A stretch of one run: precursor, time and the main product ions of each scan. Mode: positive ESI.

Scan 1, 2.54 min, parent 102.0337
{{79.018, 4016}; {88.021, 4172}; {99.532, 10000}}

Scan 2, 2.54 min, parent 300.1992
{{80.951, 3232}; {123.114, 3232}; {135.119, 4211}; {143.095, 5415}; {153.090, 4211}; {169.156, 3684}; {193.132, 10000}; {195.027, 3157}; {216.129, 2932}; {276.876, 4812}}

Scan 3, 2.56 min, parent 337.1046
{{171.106, 3333}; {250.995, 2480}; {276.998, 3721}; {282.882, 465}; {290.899, 2947}; {295.115, 3411}; {316.043, 2480}; {320.181, 3643}; {337.108, 10000}}

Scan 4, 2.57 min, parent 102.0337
{{79.018, 5967}; {88.021, 2783}; {97.003, 1932}; {97.027, 10000}; {97.042, 2954}; {97.089, 2273}}

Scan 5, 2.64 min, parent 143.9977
{{79.015, 10000}; {84.958, 8335}; {96.894, 7563}; {111.042, 7051}; {125.099, 7437}; {126.951, 2949}}

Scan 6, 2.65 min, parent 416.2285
{{99.048, 1234}; {123.112, 1454}; {202.105, 1101}; {216.123, 3965}; {217.133, 1035}; {228.125, 1079}; {309.948, 1608}; {359.249, 1146}; {371.971, 1123}; {416.228, 10000}}

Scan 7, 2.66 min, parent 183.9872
{{97.971, 7368}; {113.970, 3684}; {123.039, 3567}; {139.071, 3215}; {143.988, 3801}; {156.140, 3157}; {159.968, 10000}; {162.007, 2808}; {167.030, 2749}; {177.979, 4036}}

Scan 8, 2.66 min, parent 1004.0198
{{248.886, 2749}; {584.864, 3125}; {628.255, 2812}; {669.948, 3625}; {764.597, 2438}; {816.800, 2625}; {884.709, 2749}; {920.169, 3125}; {943.996, 10000}; {944.997, 2876}}

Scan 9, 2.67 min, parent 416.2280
{{84.086, 1164}; {103.041, 1379}; {115.041, 1250}; {145.048, 1142}; {202.108, 2069}; {203.111, 2715}; {216.120, 2047}; {228.115, 1164}; {401.107, 1164}; {416.227, 10000}}

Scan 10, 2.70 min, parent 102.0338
{{79.018, 6797}; {83.064, 4487}; {84.961, 10000}; {88.026, 7051}; {97.031, 8589}; {99.865, 3333}}

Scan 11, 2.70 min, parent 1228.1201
{{220.076, 3264}; {221.073, 1871}; {307.115, 10000}; {386.230, 2279}; {861.747, 1871}; {922.011, 4524}; {945.017, 1632}; {980.875, 1666}; {1001.976, 1666}; {1178.596, 1700}}

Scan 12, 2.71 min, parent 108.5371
{{89.506, 2483}; {98.513, 10000}}

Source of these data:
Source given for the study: Homo sapiens
Mass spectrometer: maXis
Preparation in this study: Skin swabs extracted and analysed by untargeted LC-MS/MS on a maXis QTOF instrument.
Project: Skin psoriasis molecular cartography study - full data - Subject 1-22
